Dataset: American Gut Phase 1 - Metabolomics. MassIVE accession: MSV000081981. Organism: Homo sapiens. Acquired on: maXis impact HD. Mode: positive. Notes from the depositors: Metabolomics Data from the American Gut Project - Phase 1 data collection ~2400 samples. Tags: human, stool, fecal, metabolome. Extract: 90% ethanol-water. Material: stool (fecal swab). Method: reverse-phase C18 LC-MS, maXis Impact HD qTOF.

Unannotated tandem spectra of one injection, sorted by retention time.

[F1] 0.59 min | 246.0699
86.0971(10)
88.0392(57)
97.0584(11)
124.0871(23)
125.0076(23)
126.0125(1000)
127.0145(61)
128.0072(27)
136.9541(11)
140.9991(21)
144.0232(181)
145.0247(12)
146.0200(11)
156.0210(21)
168.0663(15)
169.0986(11)
184.0174(15)
195.0346(21)
198.0352(123)
199.0362(22)
213.0480(11)
227.0623(237)
227.1233(12)
229.0599(11)
230.0584(11)
235.0317(17)
240.0620(11)
246.0712(102)

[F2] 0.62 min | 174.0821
77.0371(510)
98.9844(595)
125.0039(595)
128.0692(510)
130.1161(1000)
149.9866(510)

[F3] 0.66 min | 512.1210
105.0571(78)
145.0663(103)
154.0159(62)
157.0381(49)
198.8916(47)
238.0947(62)
239.7408(49)
267.0132(52)
267.0521(1000)
268.0555(152)
269.0576(67)
270.0489(83)
275.8825(59)
281.0365(59)
286.0388(49)
324.7790(49)
332.2161(70)
349.9319(44)
355.9526(49)
377.0708(47)
425.9069(88)
444.7694(52)
454.9255(54)
481.9153(72)
482.7723(47)

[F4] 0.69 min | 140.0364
80.9471(26)
85.9471(31)
95.9767(58)
96.0438(35)
96.0770(30)
111.9742(45)
113.9862(27)
116.9628(34)
122.0275(31)
129.9557(27)
129.9783(27)
140.0342(1000)

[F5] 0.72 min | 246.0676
88.0403(70)
123.9985(18)
125.0038(57)
126.0119(1000)
127.0135(64)
128.0084(46)
129.0086(24)
132.0694(17)
141.0002(26)
142.9750(28)
144.0208(109)
170.0377(20)
174.0887(18)
174.9913(15)
184.1670(17)
186.0119(13)
195.0352(36)
198.0325(145)
198.7730(23)
199.0316(23)
200.0220(15)
202.0284(25)
227.0586(208)
228.0594(21)
228.2038(15)
244.1367(16)

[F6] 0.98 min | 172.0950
84.9590(1000)
112.0766(71)
113.0599(78)
122.0717(78)
131.9734(87)
142.9670(94)
143.9983(107)
154.0909(100)

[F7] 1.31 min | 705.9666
86.0962(99)
106.9614(81)
267.9371(53)
325.9780(56)
392.2385(87)
396.9449(62)
415.9699(84)
456.9570(59)
488.9043(65)
517.9979(50)
529.0739(96)
554.9230(50)
582.0126(84)
602.0199(248)
603.0402(65)
619.9821(68)
620.8328(59)
622.0148(77)
632.1364(56)
644.0052(1000)
644.0672(87)
645.0083(276)
656.7209(111)
666.9854(56)
685.9618(53)
686.9716(71)
705.9755(622)

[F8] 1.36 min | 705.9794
80.9537(55)
195.0825(42)
230.9336(42)
232.9196(35)
250.9089(44)
348.2389(62)
390.8042(50)
404.3750(81)
424.8935(46)
435.9882(39)
446.7357(41)
479.5343(42)
562.0031(42)
583.5184(65)
593.9819(57)
599.0107(67)
602.0249(87)
603.0303(58)
604.9358(53)
606.1267(37)
618.9666(39)
622.0281(35)
622.9936(37)
629.4269(35)
644.0142(1000)
645.0056(186)
658.9313(41)
705.9840(405)

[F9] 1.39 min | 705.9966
167.9947(54)
231.0831(76)
267.9342(54)
309.9351(62)
312.9338(54)
331.9514(51)
373.9676(56)
457.9728(76)
469.7014(51)
471.7792(51)
471.9358(73)
477.9666(59)
519.0197(54)
535.9407(76)
543.0097(62)
562.0026(45)
566.9072(70)
570.3805(73)
573.9600(51)
601.9218(70)
602.0193(203)
605.2921(54)
641.3065(93)
643.8494(54)
643.9012(70)
644.0094(1000)
645.0182(87)
657.9872(48)

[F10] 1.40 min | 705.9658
173.9510(67)
204.9482(55)
229.9864(46)
353.0437(48)
372.9682(53)
391.9298(60)
424.7666(53)
436.8783(44)
453.4341(53)
454.4205(76)
455.9890(46)
512.9077(41)
539.9050(88)
562.0157(55)
581.9958(41)
582.0328(51)
602.0236(127)
604.0460(67)
606.8171(55)
621.9763(60)
622.0317(44)
643.8088(44)
643.9282(39)
644.0118(1000)
645.0090(124)
646.0411(53)
662.0007(44)
689.8992(51)

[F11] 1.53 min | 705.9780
225.9626(73)
241.0548(53)
374.0618(98)
383.0066(55)
395.9799(50)
397.0182(53)
430.9296(65)
448.5227(96)
565.0217(76)
578.7765(55)
582.0015(98)
596.3971(73)
602.0123(222)
602.6349(103)
603.0312(58)
608.7468(53)
611.1307(65)
611.9509(53)
623.0293(121)
636.0142(50)
644.0092(1000)
645.0181(327)
645.9749(50)
646.0191(73)
670.5381(53)
679.0104(63)
686.9980(76)
705.9823(630)

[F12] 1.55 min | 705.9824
265.9460(80)
340.9906(69)
409.8810(47)
453.2284(99)
454.1328(47)
479.0469(49)
498.0052(60)
513.9291(69)
536.7954(60)
562.0085(49)
575.2226(74)
582.0120(52)
623.0272(77)
627.4689(115)
644.0109(1000)
685.9696(104)
699.4964(44)
703.9832(58)
705.9858(341)

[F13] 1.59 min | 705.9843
84.9102(45)
85.0848(45)
202.8517(62)
248.9189(56)
249.0881(45)
254.9202(45)
319.1943(64)
349.0789(47)
352.0861(64)
410.4980(47)
413.9808(47)
506.3754(77)
521.0181(54)
570.7220(45)
572.1495(45)
582.2463(60)
601.9067(52)
602.0119(219)
607.4146(45)
611.9259(52)
632.4676(56)
644.0108(1000)
645.0129(88)
647.3506(94)
651.2126(60)
685.9760(99)
686.0098(97)
705.9894(219)

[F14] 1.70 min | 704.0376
84.0797(75)
196.0572(80)
306.9225(63)
332.0683(63)
374.0862(95)
388.8861(75)
390.8412(60)
395.9670(66)
421.1066(66)
439.2135(126)
455.9897(52)
542.0042(78)
582.0188(52)
593.1589(49)
597.0198(60)
602.0267(325)
619.9792(49)
625.4023(63)
639.6392(95)
644.0077(1000)
645.0247(57)
646.0266(66)
675.2993(78)

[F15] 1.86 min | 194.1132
93.0731(122)
135.0425(284)
166.9773(48)
174.0290(78)
194.1165(1000)

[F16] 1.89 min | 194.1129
89.0612(60)
121.1016(124)
135.0448(262)
151.9584(52)
152.0816(48)
166.0864(42)
170.9688(90)
192.1317(42)
194.1156(1000)

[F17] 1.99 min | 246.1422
111.0422(284)
124.0894(1000)
126.0091(970)
140.9962(254)
157.0185(239)
171.9771(313)
174.0657(328)
181.0519(537)
188.0994(313)
200.1589(284)
208.0588(448)

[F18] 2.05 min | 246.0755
88.0400(216)
125.9888(25)
126.0119(1000)
128.0121(23)
154.0851(30)
186.0748(28)
198.0382(41)
201.0750(37)
201.1010(33)
202.0875(33)
204.9279(24)
219.1073(35)
225.0934(34)
227.0582(174)
228.0555(57)
229.0588(42)
230.1067(28)
239.0213(37)

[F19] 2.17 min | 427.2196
96.0840(64)
137.0755(66)
152.0335(55)
153.0529(64)
178.0557(57)
180.0587(55)
187.1080(55)
190.1028(55)
194.0896(57)
208.1074(73)
209.9830(62)
213.1241(59)
218.0313(62)
220.1181(70)
229.1204(90)
263.0768(75)
286.0845(57)
294.1331(68)
310.1413(310)
327.1575(66)
329.0882(86)
335.0999(66)
355.1396(62)
364.1543(77)
364.2034(83)
398.0622(66)
425.2004(209)
427.2191(1000)

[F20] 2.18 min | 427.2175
86.0617(34)
125.0619(37)
169.0558(35)
181.0952(109)
182.0989(44)
190.0974(54)
192.1034(36)
198.1252(56)
206.0875(50)
229.1203(35)
238.1147(48)
246.1215(51)
264.1616(38)
266.1117(83)
274.1255(34)
292.1284(72)
309.1588(36)
310.1402(317)
311.1550(68)
312.1431(45)
327.0950(37)
353.1833(45)
360.9926(35)
381.1440(44)
390.0276(35)
411.8708(39)
425.1058(35)
427.2148(1000)

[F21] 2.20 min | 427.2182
99.9881(50)
101.1039(44)
133.0973(48)
153.1009(69)
162.1065(76)
181.1144(42)
190.1000(47)
201.0113(52)
206.1003(50)
208.1077(42)
232.1114(55)
236.0024(53)
244.1393(42)
246.1232(97)
264.1311(134)
277.0476(50)
282.1373(55)
292.1285(92)
297.1687(60)
310.1405(299)
311.1427(61)
325.0644(47)
353.1803(47)
370.8987(58)
383.1877(87)
394.1165(48)
425.2161(68)
427.2195(1000)

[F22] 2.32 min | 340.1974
116.0670(64)
128.0731(33)
131.9038(37)
133.0868(37)
136.0756(37)
143.0069(48)
146.0988(39)
155.0794(30)
163.0860(42)
164.0661(89)
180.0655(51)
181.0936(48)
182.0849(120)
197.0849(39)
223.1457(35)
225.0936(31)
232.0445(64)
237.0750(46)
239.0885(41)
248.0921(36)
293.1429(31)
294.1892(31)
295.1317(50)
306.0230(52)
315.1471(36)
322.1938(46)
337.8443(35)
340.1946(1000)

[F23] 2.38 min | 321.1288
123.0768(66)
143.0702(82)
149.1045(71)
163.0870(71)
166.0971(74)
169.0423(63)
177.0923(66)
181.0947(82)
185.9041(71)
188.0904(85)
189.8642(69)
197.0717(63)
207.0485(102)
221.0952(63)
252.0916(77)
255.2052(80)
257.0926(82)
258.0768(80)
261.1292(214)
272.0199(66)
277.1341(63)
281.0413(71)
285.0427(93)
302.1581(82)
315.0774(63)
319.1001(129)
319.1365(1000)
321.1290(646)

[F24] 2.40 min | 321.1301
81.0729(18)
83.0460(24)
96.0787(15)
181.0931(25)
182.0851(44)
207.0526(15)
209.1163(15)
215.0986(17)
219.0602(23)
225.1596(13)
230.0518(13)
237.1317(25)
238.0214(17)
253.1135(21)
253.9881(17)
255.0805(22)
260.0201(14)
260.1709(17)
261.0312(27)
261.1330(74)
280.8899(15)
296.0543(20)
301.1474(16)
302.0984(14)
316.0137(15)
318.9301(16)
319.1368(1000)
321.1311(351)

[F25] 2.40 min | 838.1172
144.0795(74)
145.0832(87)
190.9790(77)
206.9769(83)
209.9668(109)
217.0974(308)
218.1116(131)
269.0605(96)
269.9335(96)
286.9883(83)
332.1272(77)
392.0448(96)
455.2252(87)
456.9706(74)
471.1828(77)
515.5179(77)
540.0015(144)
542.0974(70)
545.0781(87)
599.0618(106)
604.6043(77)
622.0286(1000)
622.9613(90)
623.0380(215)
624.0303(87)
728.0670(74)
741.8927(70)
796.2902(83)

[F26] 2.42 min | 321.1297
199.8211(10)
251.0998(11)
256.9052(12)
261.1340(65)
262.1328(11)
319.1365(1000)
321.1327(144)

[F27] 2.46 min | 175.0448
98.9746(23)
102.0150(31)
115.0052(15)
119.0500(18)
120.0278(36)
126.0421(31)
132.9790(18)
133.0321(54)
135.1179(21)
140.9871(17)
142.0417(40)
145.0233(24)
146.0417(179)
146.9956(18)
147.0790(25)
147.8734(30)
150.0557(20)
155.0185(20)
155.0460(121)
155.0941(38)
155.9603(26)
156.9567(20)
175.0451(1000)

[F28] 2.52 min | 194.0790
107.0464(92)
114.9503(59)
132.9491(51)
133.0897(82)
161.0542(74)
166.1201(82)
170.9736(43)
194.0787(1000)

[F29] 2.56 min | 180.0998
94.0680(118)
122.0856(102)
136.0746(281)
137.0578(66)
140.9839(90)
162.0523(51)
164.0689(458)
177.0259(87)
180.1016(1000)

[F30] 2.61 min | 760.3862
84.0817(49)
227.1404(13)
246.1467(114)
247.1522(26)
252.0937(13)
263.1766(31)
274.1441(13)
291.1727(21)
293.0693(15)
299.9221(11)
306.0379(15)
309.1861(31)
343.2081(22)
350.7966(16)
351.0788(36)
360.2151(32)
393.1040(27)
406.1466(23)
406.2334(1000)
407.0810(11)
407.2378(348)
408.0748(18)
408.2303(26)
409.0804(49)
409.1967(13)
410.0716(15)
415.0948(16)
689.0342(12)

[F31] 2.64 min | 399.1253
87.0423(43)
103.0339(37)
109.0697(45)
125.0717(39)
126.0936(52)
133.9855(35)
151.0325(41)
156.0681(37)
160.0743(36)
204.1279(37)
205.8009(53)
233.1000(48)
246.9238(41)
263.1013(36)
298.1479(72)
300.1384(37)
301.1189(39)
318.0232(44)
321.1740(63)
341.1169(362)
354.1774(40)
355.1292(39)
356.9945(36)
357.9940(95)
379.1212(41)
387.2820(36)
397.1896(47)
399.1231(1000)

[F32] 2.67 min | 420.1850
96.9900(15)
97.0636(19)
112.0525(20)
159.1167(16)
164.0221(16)
164.0683(14)
179.0877(24)
182.9989(28)
189.0072(19)
196.1125(15)
200.9964(16)
221.0227(28)
222.0212(19)
228.9849(18)
230.0963(14)
231.0462(22)
257.1476(32)
265.1537(19)
276.0871(15)
311.1978(17)
337.1744(21)
346.1547(15)
362.1254(27)
362.1776(135)
363.1897(32)
373.0607(21)
418.1666(17)
420.1842(1000)

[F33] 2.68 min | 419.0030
97.0279(48)
107.0079(50)
133.0842(72)
154.0804(50)
155.0186(48)
163.0144(244)
170.9952(64)
172.0681(50)
200.9870(51)
201.0036(70)
202.9877(88)
218.9720(57)
221.0198(145)
222.0214(75)
226.1057(67)
236.9813(88)
238.9817(186)
240.9799(67)
256.9456(57)
290.9671(50)
292.9589(54)
293.0070(79)
318.0030(57)
326.9864(102)
327.9827(70)
362.1786(282)
417.2898(96)
419.0017(1000)

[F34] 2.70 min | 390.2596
89.0598(373)
90.0630(18)
131.0709(11)
133.0858(387)
134.0898(32)
177.1128(198)
178.1145(21)
205.0902(12)
221.1398(41)
239.1493(20)
265.1624(27)
283.1732(30)
327.2019(32)
371.2279(1000)
372.2309(251)
373.2314(47)
388.2547(156)

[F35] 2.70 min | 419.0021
145.0075(74)
156.0850(90)
163.0198(82)
182.9793(90)
202.9846(122)
221.0141(153)
227.9960(101)
236.9744(107)
237.0733(67)
238.9827(279)
245.1241(65)
251.1401(74)
254.9978(78)
259.0074(67)
275.1650(78)
297.1172(69)
319.0069(80)
319.9992(82)
325.9946(78)
326.9898(99)
363.1666(101)
370.6849(116)
371.2230(105)
400.1968(74)
405.0608(76)
407.1751(65)
409.6777(63)
419.0028(1000)

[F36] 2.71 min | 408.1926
84.0826(37)
349.1831(549)
350.1873(119)
406.1976(23)
406.2335(54)
408.1918(1000)

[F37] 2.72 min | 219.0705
87.0427(12)
104.0318(12)
111.0197(15)
114.9689(10)
117.0369(15)
124.0256(13)
126.0426(54)
133.0199(10)
139.0533(106)
145.0178(10)
146.0417(135)
146.8627(12)
148.0566(22)
152.0599(25)
155.0469(69)
159.0479(50)
161.0655(191)
163.0332(13)
168.0553(355)
177.0623(27)
181.0327(10)
181.0630(64)
189.0443(16)
190.0681(412)
191.0667(13)
196.0659(28)
207.0569(22)
219.0706(1000)

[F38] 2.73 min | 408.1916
102.0546(27)
133.0878(37)
164.0692(28)
349.1843(509)
350.1867(55)
406.2268(29)
408.1929(1000)

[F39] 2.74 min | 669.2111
87.0427(12)
103.0390(180)
103.0745(11)
108.0451(10)
116.0269(14)
131.0710(13)
133.0849(13)
147.0661(45)
156.0116(438)
157.0141(32)
158.0088(17)
163.0962(16)
191.0918(58)
207.1218(13)
235.1168(54)
271.0316(1000)
272.0344(117)
273.0287(86)
279.1426(30)
295.1715(11)
297.1557(11)
323.1711(28)
353.1809(140)
354.1855(28)
399.1863(596)
400.1910(103)
401.1889(18)

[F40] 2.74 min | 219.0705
117.0392(16)
126.0440(51)
129.0308(7)
130.0458(20)
133.0131(9)
133.0336(11)
135.0505(13)
137.0367(11)
139.0518(124)
140.0254(7)
145.0177(11)
146.0415(73)
148.0583(17)
152.0593(15)
154.0283(9)
154.0583(10)
155.0478(74)
159.0303(13)
159.0510(39)
161.0649(99)
163.0295(22)
168.0540(219)
177.0081(11)
177.0448(10)
181.0626(90)
190.0679(279)
191.0683(9)
219.0702(1000)

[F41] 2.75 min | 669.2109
87.0438(13)
103.0393(149)
103.0752(15)
116.0277(11)
133.0855(20)
147.0650(51)
147.1030(10)
156.0113(388)
157.0145(39)
158.0069(17)
163.0972(14)
177.1118(11)
191.0914(52)
207.1236(14)
235.1170(59)
236.1199(11)
271.0319(1000)
272.0349(120)
273.0281(85)
279.1439(33)
323.1696(17)
353.1801(141)
354.1834(27)
399.1860(609)
400.1903(103)
401.1908(21)

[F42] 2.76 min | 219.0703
87.0432(6)
103.0391(6)
108.0347(7)
115.0067(8)
117.0391(9)
120.0251(11)
126.0435(26)
133.0360(20)
139.0515(73)
145.0204(6)
146.0415(94)
148.0524(7)
151.0275(7)
152.0629(19)
155.0456(34)
159.0501(48)
161.0646(108)
163.0266(11)
168.0539(213)
169.0567(6)
177.0602(16)
181.0632(90)
190.0679(260)
191.0670(12)
195.0197(6)
195.0548(17)
207.0557(8)
219.0709(1000)

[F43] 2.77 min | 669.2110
103.0387(159)
108.0461(25)
116.0263(14)
147.0664(61)
147.1026(21)
156.0108(492)
157.0148(36)
163.0951(21)
177.9727(12)
191.0903(52)
207.1234(17)
235.1173(56)
236.1226(14)
271.0317(1000)
272.0339(118)
273.0285(81)
279.1435(36)
297.1529(14)
323.1680(35)
353.1805(189)
354.1834(30)
399.1848(721)
400.1898(124)
401.1918(28)

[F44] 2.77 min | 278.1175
154.0654(13)
167.0726(177)
168.0754(14)
183.0688(131)
184.0276(15)
184.0759(1000)
185.0785(96)
278.1181(400)

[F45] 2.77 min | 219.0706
81.0386(13)
104.0290(11)
113.0371(12)
117.0311(10)
126.0433(27)
133.0303(26)
137.0347(22)
139.0506(136)
146.0421(122)
148.0615(10)
151.8793(9)
152.0597(20)
155.0491(51)
159.0469(28)
161.0645(156)
163.0242(23)
168.0545(212)
169.0608(11)
177.0455(11)
177.0632(17)
181.0604(80)
190.0677(352)
191.0755(13)
195.0535(10)
196.0653(14)
197.0663(18)
207.0543(14)
219.0703(1000)

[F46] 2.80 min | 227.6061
83.0887(134)
91.0541(61)
100.9894(57)
126.0437(63)
139.0479(65)
145.0143(183)
148.0592(69)
161.0628(361)
162.9745(59)
163.0297(166)
167.0187(57)
174.0750(198)
177.1074(61)
183.0789(502)
184.0772(59)
186.9548(80)
187.0262(57)
189.0440(258)
195.0372(59)
196.0896(63)
198.8541(86)
204.0704(61)
205.0104(67)
205.0923(1000)
206.0898(107)
207.0535(311)
218.1006(80)
225.0616(118)

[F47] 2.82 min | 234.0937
100.9918(30)
112.9950(23)
133.0198(39)
139.0527(96)
145.0176(42)
148.0547(38)
152.0573(50)
155.0467(21)
157.9549(25)
161.0390(22)
161.0654(255)
162.0535(22)
163.0277(70)
168.0527(86)
170.0525(35)
174.0343(22)
177.0415(36)
181.0600(27)
183.0773(173)
189.0415(54)
190.0561(24)
196.0845(73)
196.1179(21)
205.0146(35)
205.0920(98)
207.0542(32)
212.0806(29)
234.0934(1000)

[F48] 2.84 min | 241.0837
115.0076(25)
126.0443(19)
133.0162(22)
139.0521(88)
145.0154(35)
146.0418(165)
148.0548(19)
152.0576(22)
155.0473(77)
159.0464(82)
161.0656(160)
163.0283(19)
168.0543(214)
169.0553(18)
174.0713(19)
177.0426(33)
177.0616(30)
181.0400(23)
181.0618(96)
183.0781(104)
189.0391(15)
190.0681(152)
203.0764(52)
207.0525(30)
212.0822(188)
218.0815(68)
233.0682(21)
241.0833(1000)

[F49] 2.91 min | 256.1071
115.0042(17)
117.0377(20)
139.0503(59)
145.0183(26)
146.0414(54)
147.0393(17)
148.0580(30)
152.0602(28)
155.0440(43)
159.0326(25)
159.0489(20)
161.0643(168)
174.0719(79)
177.0565(23)
181.0637(52)
183.0772(139)
184.0824(16)
189.0450(41)
196.0885(93)
203.0766(25)
205.0908(147)
207.0516(31)
218.0993(39)
225.0937(31)
227.1038(167)
247.0844(20)
251.0802(27)
256.1067(1000)

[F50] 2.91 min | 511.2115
145.0175(20)
181.0963(10)
189.0450(18)
207.0540(30)
233.0733(33)
251.0795(17)
259.0838(12)
277.0939(38)
324.1928(35)
325.1752(20)
393.2092(61)
394.2225(11)
451.2153(171)
452.2177(38)
453.2078(14)
508.2407(52)
509.2203(1000)
511.2122(816)

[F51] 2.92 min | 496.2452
437.2356(589)
438.2405(102)
496.2449(1000)
